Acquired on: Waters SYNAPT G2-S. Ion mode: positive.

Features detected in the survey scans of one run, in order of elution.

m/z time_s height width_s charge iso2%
194.927 25 4.2e2 14 - -
171.148 42 8.8e2 49 - -
335.094 45 2.3e3 16 - -
198.087 45 2.0e3 12 - -
332.095 45 1.6e3 29 - -
219.047 45 1.3e3 29 - -
215.053 45 8.7e2 29 - -
279.094 50 2.2e3 52 - -
159.076 50 2.1e3 25 - -
114.091 50 2.0e3 20 - -
147.076 50 1.4e3 12 - -
146.026 50 1.1e3 12 - -
142.939 54 2.3e3 17 - -
242.046 54 2.1e3 15 - -
349.138 57 1.3e3 16 - -
350.122 57 1.2e3 28 - -
230.081 57 1.2e3 16 - -
173.961 57 1.1e3 16 - -
299.932 57 1.0e3 16 - -
261.988 57 1.0e3 16 - -
354.129 57 9.4e2 16 - -
224.054 57 8.5e2 16 - -
229.097 57 7.8e2 16 - -
258.979 57 5.9e2 20 - -
202.086 57 4.9e2 16 - -
168.078 57 4.8e2 16 - -
353.083 62 1.4e3 16 - -
230.011 62 1.1e3 16 - -
145.966 62 5.3e2 16 - -
162.076 62 5.2e2 44 - -
170.060 62 5.2e2 25 - -
341.028 62 3.5e2 40 - -
211.107 65 1.6e3 33 - -
236.016 65 1.5e3 28 - -
163.087 65 1.3e3 20 - -
197.006 65 1.3e3 16 - -
124.991 65 1.0e3 16 - -
267.076 65 9.6e2 12 - -
218.988 65 7.6e2 25 - -
193.930 65 5.8e2 44 - -
406.098 65 5.7e2 31 - -
367.063 70 2.2e3 25 - -
269.110 70 2.0e3 21 - -
213.124 70 1.9e3 20 - -
258.060 70 1.9e3 16 - -
184.096 70 1.6e3 40 - -
276.071 70 1.5e3 13 - -
226.106 70 1.2e3 20 - -
253.116 74 2.3e3 25 - -
185.067 74 2.3e3 12 - -
311.123 74 2.2e3 23 - -
198.074 74 1.8e3 25 - -
280.092 74 1.6e3 25 - -
222.038 74 1.5e3 16 - -
442.105 74 1.0e3 12 - -
227.140 74 1.0e3 16 - -
247.083 74 4.8e2 20 - -
171.028 74 4.7e2 20 - -
276.179 74 4.2e2 20 - -
383.034 74 2.8e2 20 - -
281.074 78 1.2e3 20 - -
169.048 78 1.1e3 20 - -
299.070 78 7.9e2 12 - -
413.265 78 7.3e2 36 - -
294.100 78 6.8e2 25 - -
242.064 78 6.0e2 20 - -
141.959 78 4.9e2 40 - -
159.957 78 4.2e2 28 - -
164.069 78 4.0e2 15 - -
136.931 82 2.3e3 56 - -
185.093 82 2.1e3 16 - -
129.055 82 1.7e3 16 - -
149.023 85 1.8e3 15 - -
348.068 85 1.7e3 15 - -
185.042 85 1.5e3 20 - -
104.071 85 1.3e3 16 - -
143.002 85 1.1e3 15 - -
136.049 85 1.0e3 15 - -
126.972 85 4.2e2 36 - -
153.911 85 3.9e2 28 - -
186.055 90 1.9e3 25 - -
195.077 90 1.1e3 25 - -
140.082 90 9.4e2 20 - -
195.912 90 9.0e2 36 - -
250.960 90 6.8e2 25 - -
140.046 90 5.0e2 25 - -
144.992 90 4.7e2 36 - -
177.958 90 3.8e2 44 - -
359.036 93 2.1e3 13 - -
148.039 93 1.6e3 20 - -
251.136 93 1.6e3 20 - -
113.964 93 1.0e3 53 - -
190.933 93 6.0e2 25 - -
155.082 98 2.0e3 16 - -
173.093 98 1.3e3 23 - -
215.102 102 1.4e3 21 - -
244.061 102 1.3e3 28 - -
137.987 102 1.1e3 48 - -
395.081 102 7.5e2 25 - -
187.109 106 1.8e3 74 - -
